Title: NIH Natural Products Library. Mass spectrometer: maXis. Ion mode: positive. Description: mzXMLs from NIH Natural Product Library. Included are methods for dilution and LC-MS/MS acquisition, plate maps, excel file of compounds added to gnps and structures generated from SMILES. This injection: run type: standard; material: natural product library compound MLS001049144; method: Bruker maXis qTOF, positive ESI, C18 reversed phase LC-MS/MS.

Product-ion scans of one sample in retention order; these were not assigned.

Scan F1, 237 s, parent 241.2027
strong (>30%): 95.0858 123.1194 215.0721
medium (5-30%): 113.8769 113.9555 114.9562 147.9831 197.0346

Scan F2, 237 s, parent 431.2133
strong (>30%): 245.0828 246.0431 344.1487 345.1533 346.0133
medium (5-30%): 100.0733 108.0200 116.0696 118.0843 146.0645 159.0437 197.9408 213.0599 227.0828 259.1215 286.0958 287.1471 313.1291

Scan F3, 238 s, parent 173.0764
strong (>30%): 114.0384 125.9675 127.0577 129.0215 134.9386 135.9973 138.9516 140.0400 142.9948 156.0336 156.9758 158.0514

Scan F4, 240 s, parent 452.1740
strong (>30%): 152.9736 156.9625 175.0341 178.1205 212.9266 251.1049 277.1177 278.1066 280.9353 303.0998 312.1407 319.1134 337.1160 353.0983 353.1259 355.1212 435.1521 450.1722

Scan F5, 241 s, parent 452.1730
strong (>30%): 277.1199 353.1108
medium (5-30%): 144.8453 144.9076 190.1233 194.0347 198.9027 213.0457 255.0435 261.0059 267.1542 269.1292 335.1054 337.1181 393.2228 417.1416 434.1875 437.1604

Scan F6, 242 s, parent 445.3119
strong (>30%): 112.0746 133.0907 157.0795 160.9217 198.0473 211.1526 212.1491 221.1536 222.1641 265.1927 296.2294 300.9962 324.2389 332.2352 334.2458 337.9566 429.8419 445.3080

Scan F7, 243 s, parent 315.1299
strong (>30%): 130.0659
medium (5-30%): 112.9316 131.0699 134.9386 146.0621 161.0960 176.0729 176.8767 187.0075 192.0766 193.9596 201.0528 212.9205

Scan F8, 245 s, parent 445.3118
strong (>30%): 105.0713 112.0770 183.1480 211.1473 221.1623
medium (5-30%): 99.9639 113.0806 116.0643 140.1507 177.1495 183.1734 212.1488 213.1501 222.1708 279.2197 325.2311 332.2286 333.2433

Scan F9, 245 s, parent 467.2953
strong (>30%): 298.0170 467.2936
medium (5-30%): 199.0654 266.0459 314.9496 324.1996 327.8688 329.1495 331.0153 335.0870 340.1997 340.7322 354.2250 369.1146 372.4603 394.0044 414.0780 449.1843

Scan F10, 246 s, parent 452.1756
strong (>30%): 138.0518 171.9562 178.7956 233.0661 242.7449 247.9323 255.1608 277.1122 306.8531 336.1040 337.1253 353.1062 357.1756 363.6661 382.1442 434.1748 435.1728 450.1741

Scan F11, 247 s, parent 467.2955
strong (>30%): 139.8374 145.0152 151.9608 225.1166 237.0605 277.1116 288.8629 304.1536 311.0616 325.1068 335.1888 339.1174 355.7059 376.2300 418.0034 434.2310 449.1592 460.7526

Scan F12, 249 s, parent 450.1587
strong (>30%): 201.0950 337.1089 353.1132 354.1058 434.1686 450.1622
medium (5-30%): 120.0845 233.0782 251.9503 262.0773 267.7722 269.0779 277.1314 304.1188 335.0903 354.1789 367.1552 406.1644

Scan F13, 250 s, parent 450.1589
strong (>30%): 353.1108 354.1116
medium (5-30%): 98.9871 153.0249 153.1333 215.1274 222.0927 240.9434 248.0450 291.0996 310.0548 335.1066 338.2052 355.1283 387.0894 405.7044 406.1936 450.1630

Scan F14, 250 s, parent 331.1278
strong (>30%): 146.0592 150.8978
medium (5-30%): 111.0800 129.0553 131.0458 145.9442 158.0612 199.9845 202.1406 217.0568 227.0017 239.9558 262.1159 285.1258
weak (<5%): 218.0683

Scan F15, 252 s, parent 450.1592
strong (>30%): 353.1137 450.1635
medium (5-30%): 124.0381 221.0914 244.0864 255.9817 265.1019 277.1079 277.1190 277.1258 319.8386 335.1046 336.1004 348.9888 354.1176 359.2281 433.9698 448.2486

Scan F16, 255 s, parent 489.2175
strong (>30%): 99.0961 114.0969 191.0683 219.0697 220.0568 233.0859 249.0586 260.1028 287.0998 304.1015 344.1459 344.1830 360.1415 378.8635 403.1150 428.8520 446.8633 447.2630

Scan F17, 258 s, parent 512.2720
strong (>30%): 255.1025 297.1127 426.1648
medium (5-30%): 128.0736 133.0815 162.9707 206.0788 230.8926 256.1027 269.1186 293.9864 345.0771 346.0539 391.4758 396.1403 424.1211 465.2406 510.2790

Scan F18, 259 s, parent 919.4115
strong (>30%): 221.9504 247.9337 267.0172 321.9242 341.9386 346.9690 397.3891 453.9523 479.2007 480.1935 482.1774 565.9607 677.9706 678.9610 790.0054 790.9947
medium (5-30%): 249.0115 688.9407

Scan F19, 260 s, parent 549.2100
strong (>30%): 273.1032 274.1079
medium (5-30%): 129.1162 134.1350 135.1095 137.0318 140.0750 185.1312 237.0725 247.0991 301.0979 309.0881 356.1411 450.1378 463.2130 464.2191 485.2189 486.2424

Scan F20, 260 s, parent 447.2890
strong (>30%): 256.1065 257.1097 258.1080 356.1778 357.1789
medium (5-30%): 189.9089 208.9342 229.1145 229.1748 239.1332 255.1024 271.1278 272.1278 295.1237 299.1169 301.1149 319.8454 375.1277

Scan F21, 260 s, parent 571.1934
strong (>30%): 378.1260 507.1985 508.1926
medium (5-30%): 179.0803 229.1055 250.1589 256.3191 380.1349 380.8492 403.1785 411.1099 412.8713 496.1704 499.9815 506.1821 509.1956 528.1462 556.1481

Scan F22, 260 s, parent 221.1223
strong (>30%): 100.0754 101.0792 124.0025 128.1080 141.0695 142.0750 143.0887 155.0603 158.0749 161.0301 166.0743 171.1229 172.1074 181.0778 183.0852 196.0885 212.0821
medium (5-30%): 102.0822

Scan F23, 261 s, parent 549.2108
strong (>30%): 273.1031
medium (5-30%): 185.1357 271.0871 274.1028 301.0956 328.1404 356.1418 357.1389 485.2137 486.2143
weak (<5%): 99.0088 112.0807 115.9591 213.0713 272.0970 314.1120 341.1542 463.2546

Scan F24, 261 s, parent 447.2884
strong (>30%): 255.1012 257.1065 258.1111 299.1179 300.1181 357.1807
medium (5-30%): 110.8430 198.0252 207.0312 226.1746 243.1386 272.1277 284.9687 294.9492 297.1164 356.1814 427.0029 444.2516

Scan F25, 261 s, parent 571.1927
strong (>30%): 507.1997 508.1980
medium (5-30%): 124.0668 173.0827 179.0790 181.0968 184.0496 207.1116 211.9803 269.0698 297.0929 309.9880 371.7877 404.1021 405.9206 480.7008 491.1645 530.1193

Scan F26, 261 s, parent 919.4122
strong (>30%): 458.1738 463.2889 479.1925 480.1876 565.9641 677.9714 789.9839
medium (5-30%): 321.9280 350.9617 433.4511 433.9424 453.9483 500.4354 531.4673 545.9637 561.6908 676.0162 790.9910

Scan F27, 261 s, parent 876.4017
strong (>30%): 319.0965 436.1813 437.1856 441.2471 458.1769 459.1627 463.2191 464.2210 465.2273
medium (5-30%): 330.0269 339.1243 409.7228 452.1458 460.1665 463.2853 589.1649 703.0853 739.9705

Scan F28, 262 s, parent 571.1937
strong (>30%): 507.2009 508.2053
medium (5-30%): 107.9703 137.0421 164.0625 207.1115 255.1003 295.0859 325.0959 355.1617 378.1123 380.0537 407.1260 426.1699 480.1761 481.1675 509.2025 553.1440

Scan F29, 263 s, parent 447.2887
strong (>30%): 180.8479 213.0860 235.7659 241.0300 255.1035 258.1164 270.9833 299.1241 300.1369 378.0349 395.2693 415.0339 419.2045 421.9065 431.2168 444.2542 445.2616 447.2922

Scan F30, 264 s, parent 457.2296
strong (>30%): 255.1046 256.1086 296.1310 354.1668 355.1875
medium (5-30%): 208.1125 227.1011 242.0539 265.7991 297.1159 298.1168 331.0912 339.0258 345.7616 353.9140 438.1592 439.1680 447.3768

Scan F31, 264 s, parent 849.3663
strong (>30%): 436.1851
medium (5-30%): 286.3247 339.1358 397.4329 437.1854 438.1939 458.1711 463.2238
weak (<5%): 247.8665 340.1337 392.1930 439.1513 452.1633 464.2625 571.1937 643.7668 740.2151 808.0203

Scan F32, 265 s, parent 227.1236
strong (>30%): 105.0679 117.0614 130.0658 131.0779 132.0824 172.0816 184.9745 187.0865
medium (5-30%): 158.0539

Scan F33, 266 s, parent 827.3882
strong (>30%): 116.0721 117.0679 135.0010 195.9718 203.0820 220.1101 281.1319 401.1795 414.2039 415.2049 459.1864 460.1849 466.2289 546.8526 778.9217 783.3885 786.2209 799.4239

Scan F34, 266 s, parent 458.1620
strong (>30%): 119.0770 120.0454 160.0368 168.0379 210.1129 256.1061 267.1086 293.0524 299.0934 309.1027 332.0699 348.9667 355.1696 386.1428 393.1358 410.1951 412.1888 458.1631

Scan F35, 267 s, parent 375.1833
strong (>30%): 157.0571 217.0874 245.0638 245.0887 274.8832
medium (5-30%): 133.1619 187.0647 189.0407 190.1067 218.0828 222.9539 237.1280 248.0985 256.1092 294.8813 305.1229 361.1660 373.2096

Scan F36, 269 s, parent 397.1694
strong (>30%): 149.0067 169.0923 209.0757 237.9564 259.1282 266.8810 273.0945 313.1998 322.8287 324.1247 325.1322 382.1407 397.1729
medium (5-30%): 221.8766 227.1250 256.9159 281.0286 352.1194

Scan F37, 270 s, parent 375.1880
strong (>30%): 217.0857
medium (5-30%): 140.9223 150.0191 162.0854 184.9530 189.0299 199.0150 205.1259 207.0345 215.0957 218.1015 245.0876 246.0932 259.9394 282.1274 286.1499 287.8729 313.2104

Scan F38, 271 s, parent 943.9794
strong (>30%): 100.8613 134.0752 135.0032 187.0401 219.0865 238.9642 357.1539 391.2868 424.3383 503.0484 550.7827 619.1909 665.6384 665.8489 704.7916 725.2273 732.2872 943.9928

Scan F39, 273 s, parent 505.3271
strong (>30%): 154.0978 165.1094 229.1027 231.8311 236.1634 255.1512 275.0348 320.9073 327.2130 355.1543 391.0152 405.4920 406.0934 413.7861 423.1133 499.4168 503.2493 503.3405

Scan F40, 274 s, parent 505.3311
strong (>30%): 505.3332
medium (5-30%): 135.0033 178.8808 180.1528 200.9795 224.9136 269.1323 309.1831 346.1245 379.8251 380.8420 397.8457 429.1407 444.3846 499.2837
weak (<5%): 376.2417 444.8169 503.3121

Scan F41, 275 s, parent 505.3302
strong (>30%): 505.3348
medium (5-30%): 124.0781 213.1559 263.0709 286.9921 428.9842
weak (<5%): 155.0631 164.9459 208.0893 313.0976 330.8886 334.3187 390.9211 452.4175 463.6883 469.4533 478.0958 496.6013

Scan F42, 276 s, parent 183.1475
strong (>30%): 98.9635 114.9542 154.9937 155.0655

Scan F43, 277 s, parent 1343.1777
strong (>30%): 343.2162 421.9883 422.1910 423.1543 423.1949 753.7156 929.6178 943.9721 972.6801 1071.7006
medium (5-30%): 508.1725 512.8403 682.7537 700.4550 712.6598 786.3597 1002.6523 1098.1122

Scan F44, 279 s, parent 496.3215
strong (>30%): 97.9916 188.0975 215.0836 239.0901 241.0947 250.1870 254.1312 278.1693 282.1244 327.3604 367.1245 367.1731 368.1812 494.7749
medium (5-30%): 158.9683 252.9304 294.0237 355.1882

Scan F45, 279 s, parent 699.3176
strong (>30%): 135.0054 163.0036 255.0949 255.1192 297.1152 298.1367 329.1056 354.1710 361.0785 409.7592 410.8921 441.2337 442.2512 443.1639 681.9421
medium (5-30%): 148.9578 268.8642 697.4027

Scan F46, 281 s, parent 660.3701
strong (>30%): 433.1855
medium (5-30%): 130.8318 301.7632 390.4172 398.1075 418.8419 432.6895 434.1862 435.1884 436.2240
weak (<5%): 182.1860 213.0192 242.7232 251.1738 334.8973 352.7952 496.2772 648.4259

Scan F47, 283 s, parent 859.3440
strong (>30%): 433.1876 434.1945 449.1627 450.2019 451.1947
medium (5-30%): 282.1339 299.1553 305.8012 404.9074 405.4883 437.1434 441.2393 448.7714 451.1483 453.1882 508.8596 743.0663 743.1911

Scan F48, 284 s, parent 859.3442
strong (>30%): 449.1570 450.2043 451.1830
medium (5-30%): 192.9383 224.8779 238.1068 325.7748 387.2191 433.1794 449.0836 449.2176 449.9824 450.1615 451.3049 452.2034 454.1761 467.1921 746.0535

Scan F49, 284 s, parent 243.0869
strong (>30%): 97.9878 123.9717 129.0667 138.9797 143.0710 144.0849 154.9119 160.9572 167.0718 170.0615 181.0489 183.0953 185.1099 207.0258 209.0641 211.0849 222.0574 226.1841

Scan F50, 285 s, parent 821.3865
strong (>30%): 254.1304 282.1259 411.2044
medium (5-30%): 255.1327 283.1278 284.1280 310.1193 412.2054 413.2031 433.1808
weak (<5%): 159.2094 288.7039 309.1417 311.1209 337.7627 393.1474 393.1964 410.1582

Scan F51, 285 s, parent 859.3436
strong (>30%): 449.1612
medium (5-30%): 254.1233 271.0654 273.1092 379.7784 389.0932 411.1850 414.8395 439.1263 447.1958 449.2205 450.1604 451.1528 451.2496 452.1779 535.1129 576.1370 712.3625

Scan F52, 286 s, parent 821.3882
strong (>30%): 254.1285 282.1250 283.1321 411.2048
medium (5-30%): 185.1016 223.1024 310.1202 310.1601 320.1804 394.1977 395.7324 410.1602 412.2062 433.1815 434.1777 551.1658 665.0428 795.9156

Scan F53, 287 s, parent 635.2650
strong (>30%): 430.1801 433.1949
medium (5-30%): 156.9498 185.1144 208.1670 218.0860 243.0890 254.1286 274.1147 299.1138 325.1318 330.1176 427.1021 430.6723 431.1714 434.1917 467.1702 486.1626

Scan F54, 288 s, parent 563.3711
strong (>30%): 563.3781
medium (5-30%): 135.8347 162.9097 213.1180 226.9508 266.0717 301.9327 387.9515 399.8051 433.1817 434.1800 454.1291 460.4408 467.1616 500.1734 503.9729 511.7863 559.0814

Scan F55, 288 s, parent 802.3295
strong (>30%): 392.1451 393.1567
medium (5-30%): 147.0500 222.9508 231.1044 336.1267 342.1184 398.4611 433.1823 439.8731 488.1966 495.1695 540.3372 555.9750 567.1723 589.0303 594.6469 785.2608

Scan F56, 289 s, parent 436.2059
strong (>30%): 176.1064 436.2074
medium (5-30%): 122.1083 178.0884 178.1107 194.1185 225.0539 227.0682 232.1294 233.1431 234.1569 235.1483 237.1402 259.1034 292.6946 364.8556 367.7238 433.1863

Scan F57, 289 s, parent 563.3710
strong (>30%): 563.3776
weak (<5%): 223.0906 259.1312 274.1082 274.1675 297.1173 337.7956 353.0907 361.0260 365.9513 389.2738 394.6524 429.7593 432.0477 468.1603 492.1581 516.2084 561.1894

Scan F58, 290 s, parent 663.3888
strong (>30%): 250.1786
medium (5-30%): 251.1819 433.1888 436.2051 437.2120
weak (<5%): 103.1387 179.8857 239.7310 251.1329 256.0900 285.1338 312.0840 333.1369 371.0901 441.1263 458.1840 486.1408 592.1211

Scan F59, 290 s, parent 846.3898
strong (>30%): 436.2114
medium (5-30%): 433.1868 437.2142
weak (<5%): 176.1044 234.1474 281.0794 434.1872 454.2221

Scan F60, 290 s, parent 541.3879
strong (>30%): 136.1202 154.1235 181.0649 247.0243 271.0785 282.1171 287.0526 287.0844 294.0977 296.1198 310.1356 315.0479 434.1753 436.2075 437.2278 452.1712 452.6967 496.6809

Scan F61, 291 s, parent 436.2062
strong (>30%): 176.1044 436.2098
medium (5-30%): 98.8803 99.8802 136.0714 154.1176 159.1004 164.1135 177.1077 191.9193 194.1087 215.1232 216.1353 232.1310 233.1391 234.1468 259.0968 281.0780

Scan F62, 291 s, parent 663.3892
strong (>30%): 250.1794
medium (5-30%): 124.0780 137.1205 177.1123 190.0545 193.1621 205.0858 212.1921 219.1867 224.1173 247.1682 251.1812 252.1830 285.0329 323.1288 436.2053 498.5677 584.9702

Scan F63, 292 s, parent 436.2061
strong (>30%): 176.1082 232.1347 436.2098
medium (5-30%): 111.9901 119.0833 136.0760 138.1291 154.1151 157.8711 158.1012 176.0516 215.1303 216.1366 234.1418 264.0852 320.7218 354.3407 433.1490

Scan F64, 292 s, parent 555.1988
strong (>30%): 555.2057
medium (5-30%): 426.1269
weak (<5%): 186.0098 251.8492 255.1164 273.0983 295.0928 309.1264 320.7289 323.0817 324.0846 402.1454 403.1587 427.1316 428.1243 429.1738 432.1512 552.6952

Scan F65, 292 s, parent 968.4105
strong (>30%): 555.2049 556.2085
medium (5-30%): 557.2051
weak (<5%): 255.1135 426.1237 558.2041

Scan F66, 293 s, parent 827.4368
strong (>30%): 138.1311 193.1487 396.2160
medium (5-30%): 137.1135 164.1418 178.1228 204.1149 232.1068 276.1141 368.2237 394.2015 396.6711 414.2336 415.2268 436.2138 526.0125 556.1935 572.1607

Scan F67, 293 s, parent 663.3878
strong (>30%): 249.1150 250.1796 251.1936 273.1085
medium (5-30%): 229.1508 246.7802 249.1464 271.0926 276.1151 299.0517 306.9331 325.0096 426.1116 433.1819 436.2127 442.1005 552.6898 553.6776

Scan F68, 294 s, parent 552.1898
strong (>30%): 247.0910 255.1138 273.1027 295.0942 426.1255
medium (5-30%): 255.0760 256.1167 271.0936 281.0922 296.0995 304.0987 309.1271 402.1523 402.6501 422.1360 429.1575 454.1247 487.6580

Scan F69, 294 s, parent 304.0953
strong (>30%): 109.9946 127.0328 130.0294 132.0456 145.0415 157.0494 168.0325 179.0377 198.0254 232.1068 242.0940 247.0874 271.0895 273.1046 274.1156 276.1283 280.0952 285.0965

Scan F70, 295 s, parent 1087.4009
strong (>30%): 555.2047
medium (5-30%): 556.2081 557.2068
weak (<5%): 552.1974

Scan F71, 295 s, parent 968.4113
strong (>30%): 555.2058
medium (5-30%): 556.2090 557.2075
weak (<5%): 256.1200 269.0700 278.1761 310.9632 414.7542 426.1253 436.1699 537.0065 537.3894 553.7386 554.8116 556.2673 558.2051 587.1719 634.1475

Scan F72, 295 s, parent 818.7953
strong (>30%): 552.1948 552.6953
medium (5-30%): 158.0537 212.1225 258.1292 273.1025 274.1147 286.0882 287.1671 295.0985 349.0593 510.1800 553.1907 553.3171 553.6924 555.1902 555.2234 572.1563

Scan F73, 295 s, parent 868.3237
strong (>30%): 555.2025 556.2104
medium (5-30%): 255.1142 278.9235 295.0931 378.1316 426.1320 428.1432 429.1116 433.1864 452.2139 467.8845 495.1073 498.7098 498.8121 545.0245 557.2059 558.2103

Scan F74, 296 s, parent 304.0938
strong (>30%): 109.9919 129.9976 130.0288 134.0291 168.0421 170.0563 176.9878 179.0298 211.0533 214.0284 239.0287 245.1054 246.0630 247.0863 270.1027 271.0894 272.7028 273.0983
